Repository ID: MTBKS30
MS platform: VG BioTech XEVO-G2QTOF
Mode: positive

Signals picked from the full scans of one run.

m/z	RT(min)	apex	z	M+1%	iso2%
325.143	3.89	2.5e2	-	-	-
583.224	3.89	1.6e2	-	-	-
188.956	3.89	1.4e2	-	-	-
649.121	3.90	4.5e2	-	-	-
295.096	3.90	2.0e2	-	-	-
325.054	3.90	1.6e2	-	-	-
665.085	3.90	1.4e2	-	-	-
1274.224	3.91	3.4e2	-	-	-
519.021	3.93	2.8e2	-	-	-
518.020	3.93	2.2e2	-	-	-
626.294	3.93	1.5e2	-	-	-
169.976	3.96	2.3e2	-	-	-
608.289	3.96	1.7e2	-	-	-
163.133	3.97	2.8e2	-	-	-
127.037	3.97	1.5e2	-	-	-
179.107	3.97	1.3e2	-	-	-
363.131	3.98	2.4e2	-	-	-
389.219	3.98	2.1e2	-	-	-
505.211	3.98	1.5e2	-	-	-
323.125	3.99	4.4e2	-	-	-
311.130	3.99	4.3e2	-	-	-
191.142	3.99	2.3e2	-	-	-
169.972	3.99	1.5e2	-	-	-
227.165	4.00	5.2e2	-	-	-
387.199	4.00	3.0e2	-	-	-
398.184	4.00	2.4e2	-	-	-
339.114	4.00	1.3e2	-	-	-
405.130	4.00	3.5e2	-	-	-
341.138	4.00	2.9e2	-	-	-
486.241	4.00	1.7e2	-	-	-
141.088	4.00	1.3e2	-	-	-
206.078	4.01	3.0e2	-	-	-
387.204	4.01	2.8e2	-	-	-
453.252	4.01	1.6e2	-	-	-
137.058	4.01	1.5e2	-	-	-
569.234	4.01	3.1e2	-	-	-
125.093	4.01	1.6e2	-	-	-
282.135	4.01	1.3e2	-	-	-
169.084	4.02	5.0e2	-	-	-
569.245	4.02	3.4e2	-	-	-
